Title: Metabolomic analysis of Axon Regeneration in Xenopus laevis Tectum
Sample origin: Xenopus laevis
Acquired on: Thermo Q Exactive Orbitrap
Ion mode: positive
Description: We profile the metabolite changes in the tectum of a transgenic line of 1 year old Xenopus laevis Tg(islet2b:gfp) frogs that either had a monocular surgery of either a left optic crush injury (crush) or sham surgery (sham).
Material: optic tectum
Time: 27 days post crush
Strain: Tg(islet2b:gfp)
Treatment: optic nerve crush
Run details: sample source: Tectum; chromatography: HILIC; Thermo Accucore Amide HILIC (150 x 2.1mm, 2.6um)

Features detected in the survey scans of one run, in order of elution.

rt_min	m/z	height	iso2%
1.25	621.3955	5.8e5	-
1.25	658.5075	5.7e5	-
1.25	708.5078	5.6e5	-
1.25	473.2627	5.5e5	-
1.25	372.2575	5.4e5	-
1.25	485.2434	5.4e5	-
1.25	572.4346	5.3e5	-
1.25	316.3199	5.1e5	-
1.25	328.3195	5.1e5	-
1.25	630.4766	5.1e5	-
1.25	525.2865	5.1e5	-
1.25	230.2471	5.1e5	-
1.25	294.2782	4.9e5	-
1.25	721.3468	4.9e5	-
1.25	495.0888	4.9e5	-
1.25	502.3715	4.9e5	-
1.25	385.2908	4.8e5	-
1.25	740.4329	4.8e5	-
1.25	122.0962	4.7e5	-
1.25	90.9769	4.6e5	-
1.25	546.3976	4.6e5	-
1.25	164.0395	4.6e5	-
1.25	144.1379	4.6e5	-
1.25	416.2840	4.6e5	-
1.25	585.2858	4.5e5	-
1.25	608.3829	4.5e5	-
1.25	94.0654	4.5e5	-
1.25	240.9661	4.4e5	-
1.25	665.4208	4.4e5	-
1.25	702.5335	4.4e5	-
1.25	405.0520	4.4e5	-
1.25	590.4238	4.2e5	-
1.25	425.2857	4.2e5	-
1.25	616.4609	4.1e5	-
1.25	496.4189	4.0e5	-
1.25	634.4501	3.9e5	-
1.25	644.4920	3.9e5	-
1.25	652.4088	3.9e5	-
1.25	452.3201	3.9e5	-
1.25	215.1246	3.8e5	-
1.25	352.1811	3.8e5	-
1.25	283.1741	3.8e5	-
1.25	796.5389	3.8e5	-
1.25	97.0762	3.8e5	-
1.25	289.1401	3.8e5	-
1.25	516.2928	3.8e5	-
1.25	681.4170	3.8e5	-
1.25	766.5277	3.8e5	-
1.25	674.5020	3.8e5	-
1.25	368.2878	3.7e5	-
1.25	722.5024	3.7e5	-
1.25	698.5320	3.5e5	-
1.25	458.1433	3.5e5	-
1.25	540.4447	3.4e5	-
1.25	540.4236	3.4e5	-
1.25	196.2054	3.3e5	-
1.25	358.2419	3.3e5	-
1.25	182.1897	3.2e5	-
1.25	584.4701	3.2e5	-
1.25	82.0529	3.2e5	-
1.36	83.0607	5.7e5	-
1.36	79.9901	4.4e5	-
1.49	95.0605	1.7e6	-
1.49	212.1484	1.6e6	-
1.49	263.0878	1.6e6	-
1.49	353.1438	1.6e6	-
1.49	87.1001	1.6e6	-
1.49	233.2003	1.5e6	-
1.49	321.1296	1.5e6	-
1.49	133.0756	1.5e6	-
1.49	180.0583	1.5e6	-
1.49	346.3089	1.4e6	-
1.49	462.3476	1.4e6	30
1.49	409.1816	1.4e6	-
1.49	532.3820	1.3e6	-
1.49	273.1660	1.3e6	-
1.49	393.2842	1.3e6	-
1.49	393.2076	1.2e6	-
1.49	620.4341	1.2e6	8
1.49	576.4080	1.1e6	-
1.49	342.3352	1.1e6	-
1.49	81.0451	1.1e6	-
1.49	566.3430	1.0e6	32
1.49	488.3560	1.0e6	-
1.49	106.0457	1.0e6	-
1.49	610.3690	9.8e5	34
1.49	326.3767	9.3e5	-
1.49	296.2935	9.0e5	-
1.49	453.2076	8.9e5	-
1.49	228.2677	8.8e5	-
1.49	195.1220	8.7e5	-
1.49	553.3114	8.6e5	-
1.49	654.3950	8.6e5	29
1.49	664.4601	8.5e5	-
1.49	123.0789	8.5e5	-
1.49	118.0861	8.3e5	-
1.49	118.1225	8.2e5	-
1.49	522.3170	8.0e5	29
1.49	597.3373	8.0e5	-
1.49	239.1479	7.9e5	-
